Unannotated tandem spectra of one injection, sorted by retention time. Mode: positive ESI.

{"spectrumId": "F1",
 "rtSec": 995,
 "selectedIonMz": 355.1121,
 "mz": [79.049, 135.044, 136.048, 137.059, 138.063, 143.049, 149.024, 150.029, 167.067, 173.062, 174.060, 201.057, 203.065, 323.093, 324.093, 325.099, 353.124],
 "I": [22, 1000, 135, 500, 68, 23, 187, 57, 21, 43, 23, 25, 69, 57, 43, 53, 26]}

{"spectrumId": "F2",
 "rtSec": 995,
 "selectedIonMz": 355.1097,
 "mz": [135.043, 136.048, 137.060, 138.059, 149.024, 150.023, 151.041, 173.063, 174.060, 175.058, 201.056, 203.071, 276.111, 323.091, 324.097, 325.100, 326.103, 353.105],
 "I": [1000, 177, 510, 58, 147, 24, 23, 35, 29, 21, 42, 40, 21, 36, 60, 60, 30, 38]}

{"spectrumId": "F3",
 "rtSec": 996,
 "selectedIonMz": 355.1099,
 "mz": [77.036, 81.043, 95.049, 115.075, 135.045, 136.046, 137.060, 138.062, 143.046, 149.024, 150.023, 151.035, 173.058, 201.058, 203.073, 318.100, 323.091, 324.103, 325.111, 353.108],
 "I": [21, 23, 25, 22, 1000, 223, 620, 50, 32, 239, 44, 23, 55, 56, 61, 20, 114, 25, 67, 38]}

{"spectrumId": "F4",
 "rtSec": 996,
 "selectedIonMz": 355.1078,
 "mz": [117.071, 135.044, 136.047, 137.060, 138.062, 143.048, 149.025, 150.026, 173.059, 201.061, 203.074, 204.069, 293.066, 323.093, 324.107, 325.112, 353.108],
 "I": [28, 1000, 226, 498, 43, 40, 172, 20, 44, 37, 52, 44, 22, 95, 78, 64, 59]}

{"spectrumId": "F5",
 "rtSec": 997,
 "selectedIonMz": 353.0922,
 "mz": [135.045, 136.046, 137.060, 149.025, 173.065, 203.071, 323.093, 324.094, 325.099],
 "I": [1000, 101, 148, 163, 44, 38, 83, 29, 22]}

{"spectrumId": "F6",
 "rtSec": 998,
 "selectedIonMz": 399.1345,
 "mz": [135.046, 136.046, 143.049, 149.025, 149.065, 151.074, 165.054, 173.062, 179.034, 181.086, 182.093, 195.065, 201.056, 202.057, 203.072, 338.121, 369.127],
 "I": [427, 50, 125, 367, 65, 270, 169, 185, 170, 1000, 141, 101, 464, 48, 153, 118, 91]}

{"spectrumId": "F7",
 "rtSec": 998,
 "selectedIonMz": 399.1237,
 "mz": [93.073, 135.044, 136.046, 143.054, 149.022, 151.031, 151.075, 152.078, 163.085, 165.058, 173.062, 174.054, 179.031, 180.064, 181.085, 182.090, 190.060, 195.068, 201.052, 202.058, 203.067, 219.113, 231.075, 232.105, 233.084, 338.134, 369.135, 381.134],
 "I": [49, 259, 52, 125, 250, 35, 276, 84, 39, 113, 147, 49, 113, 35, 1000, 98, 43, 127, 361, 38, 106, 46, 52, 36, 38, 60, 136, 36]}

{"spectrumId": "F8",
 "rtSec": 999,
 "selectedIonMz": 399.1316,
 "mz": [135.043, 143.048, 149.026, 151.077, 152.079, 165.056, 173.060, 175.185, 179.035, 181.085, 182.093, 195.066, 201.059, 203.072, 219.113, 231.070, 264.082, 369.133, 369.224],
 "I": [264, 207, 315, 374, 44, 95, 323, 49, 142, 1000, 120, 146, 202, 136, 53, 55, 47, 116, 49]}

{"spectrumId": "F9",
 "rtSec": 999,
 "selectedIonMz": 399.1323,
 "mz": [135.042, 143.049, 144.094, 149.023, 151.074, 165.058, 173.056, 179.029, 181.087, 181.169, 182.095, 195.068, 201.056, 202.056, 203.069, 231.063, 315.082, 320.123, 369.136],
 "I": [339, 101, 45, 242, 465, 161, 224, 133, 1000, 38, 121, 75, 202, 38, 102, 39, 40, 38, 117]}

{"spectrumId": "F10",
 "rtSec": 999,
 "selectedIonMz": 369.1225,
 "mz": [135.045, 143.050, 149.023, 150.021, 151.075, 152.079, 165.055, 173.056, 177.041, 189.068, 201.065, 203.069, 204.071, 213.052, 219.069, 264.070, 272.094, 339.093, 339.127],
 "I": [219, 47, 296, 42, 1000, 75, 42, 69, 27, 34, 29, 60, 35, 33, 29, 26, 35, 41, 65]}

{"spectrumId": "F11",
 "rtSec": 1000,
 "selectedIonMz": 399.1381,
 "mz": [135.044, 135.083, 136.063, 143.050, 145.079, 148.049, 149.026, 150.023, 151.075, 152.081, 165.056, 166.057, 173.060, 177.053, 177.097, 179.034, 181.086, 182.086, 195.062, 195.176, 201.054, 203.067, 231.072, 249.068, 315.090, 338.111, 369.130, 369.165, 370.144, 381.143, 399.139],
 "I": [226, 55, 97, 186, 78, 78, 368, 90, 856, 98, 251, 66, 383, 60, 56, 256, 1000, 115, 182, 57, 342, 106, 65, 79, 60, 85, 151, 141, 74, 58, 200]}

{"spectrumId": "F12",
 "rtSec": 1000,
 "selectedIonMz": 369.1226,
 "mz": [107.047, 135.044, 136.051, 143.049, 149.023, 150.024, 151.076, 152.080, 161.059, 165.059, 173.062, 187.072, 201.054, 203.074, 225.105, 339.121, 340.131],
 "I": [32, 274, 27, 63, 438, 42, 1000, 77, 32, 47, 53, 26, 111, 57, 24, 94, 34]}

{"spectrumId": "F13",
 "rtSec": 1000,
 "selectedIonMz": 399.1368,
 "mz": [135.045, 136.049, 143.049, 149.024, 151.035, 151.076, 152.076, 159.050, 165.059, 166.057, 173.060, 176.071, 179.031, 181.051, 181.086, 182.092, 195.064, 201.060, 203.069, 203.224, 219.099, 231.064, 233.081, 249.096, 249.143, 282.065, 369.137, 370.152],
 "I": [427, 48, 248, 417, 56, 942, 152, 50, 177, 77, 173, 50, 117, 53, 1000, 82, 93, 74, 113, 50, 64, 76, 135, 55, 45, 45, 227, 68]}

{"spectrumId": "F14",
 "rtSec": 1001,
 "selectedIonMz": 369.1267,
 "mz": [135.044, 143.048, 149.023, 151.076, 152.081, 165.055, 173.060, 189.059, 201.059, 201.127, 202.058, 203.069, 309.107, 310.154, 321.104, 339.118],
 "I": [270, 46, 280, 1000, 103, 48, 85, 37, 69, 23, 30, 42, 22, 30, 24, 48]}

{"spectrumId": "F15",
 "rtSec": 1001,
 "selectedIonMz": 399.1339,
 "mz": [97.108, 135.042, 136.046, 143.046, 149.024, 151.076, 152.076, 165.054, 173.060, 177.052, 179.036, 181.087, 182.089, 184.121, 189.132, 195.063, 201.055, 202.065, 203.071, 219.087, 221.083, 231.061, 233.076, 234.083, 271.129, 338.121, 369.132, 370.161],
 "I": [37, 161, 51, 75, 254, 1000, 161, 320, 156, 60, 158, 565, 132, 51, 41, 89, 201, 44, 89, 42, 43, 48, 36, 46, 35, 54, 98, 56]}

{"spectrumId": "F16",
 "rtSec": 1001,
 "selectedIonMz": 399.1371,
 "mz": [95.087, 115.052, 135.043, 143.046, 145.063, 149.025, 150.025, 151.075, 151.122, 152.081, 153.082, 165.055, 173.061, 177.055, 179.035, 180.037, 181.086, 182.087, 189.092, 195.071, 201.051, 203.068, 231.068, 232.064, 233.087, 249.063, 285.074, 369.130],
 "I": [25, 36, 181, 90, 44, 117, 25, 1000, 59, 65, 32, 151, 124, 25, 149, 31, 549, 32, 32, 37, 149, 85, 43, 55, 26, 25, 31, 138]}

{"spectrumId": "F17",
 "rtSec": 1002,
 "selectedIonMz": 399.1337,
 "mz": [115.057, 119.091, 135.044, 136.045, 143.046, 145.065, 149.024, 151.075, 152.081, 161.128, 165.055, 173.060, 177.053, 179.032, 181.086, 182.089, 195.061, 201.055, 202.053, 203.075, 204.075, 207.056, 231.063, 233.086, 339.110, 369.129, 371.132, 385.093],
 "I": [40, 35, 313, 41, 129, 38, 192, 1000, 137, 32, 172, 200, 68, 135, 634, 89, 53, 172, 73, 85, 31, 43, 95, 65, 37, 140, 31, 41]}

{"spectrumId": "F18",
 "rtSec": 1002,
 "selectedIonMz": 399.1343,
 "mz": [115.052, 135.045, 136.046, 143.045, 145.029, 149.027, 149.102, 151.076, 152.079, 165.055, 173.060, 174.064, 177.054, 179.034, 181.086, 182.091, 195.061, 201.058, 203.071, 219.106, 231.062, 233.079, 320.134, 338.112, 369.133, 370.143],
 "I": [29, 134, 24, 70, 33, 142, 23, 1000, 57, 107, 117, 34, 27, 130, 385, 51, 83, 137, 99, 27, 39, 56, 29, 43, 161, 32]}

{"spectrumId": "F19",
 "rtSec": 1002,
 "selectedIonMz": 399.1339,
 "mz": [123.039, 135.045, 143.053, 149.024, 151.075, 151.134, 152.078, 165.056, 173.061, 174.066, 177.052, 179.037, 181.086, 182.087, 193.063, 195.064, 201.054, 203.073, 231.066, 233.066, 233.129, 294.064, 315.137, 338.124, 369.134, 370.127],
 "I": [38, 208, 57, 181, 1000, 39, 96, 143, 193, 41, 35, 149, 457, 63, 36, 35, 203, 77, 56, 33, 37, 35, 41, 36, 134, 35]}

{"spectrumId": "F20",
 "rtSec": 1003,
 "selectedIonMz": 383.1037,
 "mz": [117.072, 131.078, 135.044, 136.050, 149.025, 165.053, 173.062, 179.030, 181.056, 189.056, 192.050, 219.098, 231.066, 263.135, 353.098, 354.119, 383.106],
 "I": [30, 32, 1000, 47, 78, 155, 42, 147, 37, 47, 30, 35, 46, 32, 133, 30, 62]}

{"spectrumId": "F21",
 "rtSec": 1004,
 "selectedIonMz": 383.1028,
 "mz": [55.016, 135.044, 136.046, 149.022, 165.055, 166.047, 173.060, 179.036, 201.047, 203.075, 204.074, 219.068, 233.074, 353.098, 354.100],
 "I": [27, 1000, 81, 45, 154, 24, 74, 105, 22, 29, 22, 28, 38, 124, 42]}

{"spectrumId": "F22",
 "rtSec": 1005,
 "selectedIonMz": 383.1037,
 "mz": [135.044, 136.045, 149.024, 151.041, 165.055, 173.062, 179.032, 189.053, 201.063, 203.071, 231.070, 233.090, 353.100, 354.107, 383.109],
 "I": [1000, 70, 60, 26, 117, 39, 119, 33, 33, 63, 40, 41, 68, 41, 62]}

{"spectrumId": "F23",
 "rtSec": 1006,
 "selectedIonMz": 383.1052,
 "mz": [135.044, 136.050, 147.079, 149.028, 151.077, 165.053, 173.053, 179.035, 189.066, 203.064, 219.057, 233.088, 353.103, 354.104, 383.109],
 "I": [1000, 131, 24, 47, 24, 152, 59, 142, 32, 42, 35, 23, 95, 39, 85]}

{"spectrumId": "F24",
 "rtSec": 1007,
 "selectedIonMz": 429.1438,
 "mz": [145.069, 165.058, 173.059, 179.037, 180.039, 181.087, 182.089, 195.072, 203.070, 204.080, 217.094, 219.096, 231.067, 232.071, 233.084, 399.139, 400.148],
 "I": [56, 177, 97, 232, 33, 1000, 49, 30, 175, 38, 39, 45, 189, 40, 53, 129, 52]}

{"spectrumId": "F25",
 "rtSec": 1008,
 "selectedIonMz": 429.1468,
 "mz": [146.068, 165.058, 166.059, 169.099, 173.059, 177.048, 179.035, 179.067, 180.040, 181.087, 182.089, 195.064, 203.071, 204.070, 221.106, 231.063, 232.074, 233.083, 234.081, 295.232, 314.289, 331.242, 368.134, 399.147, 400.151],
 "I": [27, 194, 38, 24, 195, 35, 125, 53, 27, 1000, 190, 36, 196, 58, 25, 197, 33, 60, 35, 34, 25, 31, 28, 109, 54]}

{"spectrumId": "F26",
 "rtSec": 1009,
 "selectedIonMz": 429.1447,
 "mz": [123.043, 137.005, 145.067, 165.063, 166.064, 173.063, 179.034, 180.037, 181.087, 182.090, 183.093, 195.067, 203.068, 219.110, 231.068, 232.066, 233.081, 247.098, 248.093, 368.124, 399.143, 400.151],
 "I": [25, 23, 32, 63, 31, 121, 196, 36, 1000, 97, 28, 58, 154, 25, 180, 37, 68, 28, 23, 41, 125, 66]}

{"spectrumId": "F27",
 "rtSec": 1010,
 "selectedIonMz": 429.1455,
 "mz": [145.062, 148.053, 165.054, 173.063, 174.060, 179.033, 181.086, 182.089, 195.073, 203.069, 206.052, 216.067, 219.097, 221.157, 231.064, 232.070, 233.081, 247.160, 368.126, 399.148, 429.147],
 "I": [25, 20, 132, 106, 36, 190, 1000, 83, 23, 161, 31, 20, 32, 23, 230, 37, 49, 22, 27, 74, 128]}

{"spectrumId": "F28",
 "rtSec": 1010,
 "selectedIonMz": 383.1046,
 "mz": [135.045, 136.050, 149.024, 161.085, 165.055, 166.055, 173.059, 179.034, 203.072, 231.066, 233.070, 323.104, 353.098, 354.099],
 "I": [1000, 111, 69, 20, 130, 20, 31, 80, 34, 26, 25, 20, 123, 26]}

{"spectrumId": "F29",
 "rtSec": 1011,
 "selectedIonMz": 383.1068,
 "mz": [135.044, 136.050, 149.026, 165.055, 179.035, 201.054, 203.069, 231.069, 233.082, 353.101, 353.173, 383.112],
 "I": [1000, 93, 44, 144, 92, 26, 30, 23, 32, 103, 36, 69]}

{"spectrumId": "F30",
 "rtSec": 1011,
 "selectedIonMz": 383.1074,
 "mz": [77.037, 135.044, 136.048, 149.024, 165.055, 173.062, 179.036, 203.069, 233.082, 353.103, 354.105, 383.110],
 "I": [22, 1000, 89, 62, 129, 21, 161, 24, 33, 73, 29, 75]}

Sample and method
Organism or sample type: Eremophila calorhabdos
MS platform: micrOTOF-Q II
Phylogenetic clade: h14
Setting: eremean
Material: leaf extract
Study: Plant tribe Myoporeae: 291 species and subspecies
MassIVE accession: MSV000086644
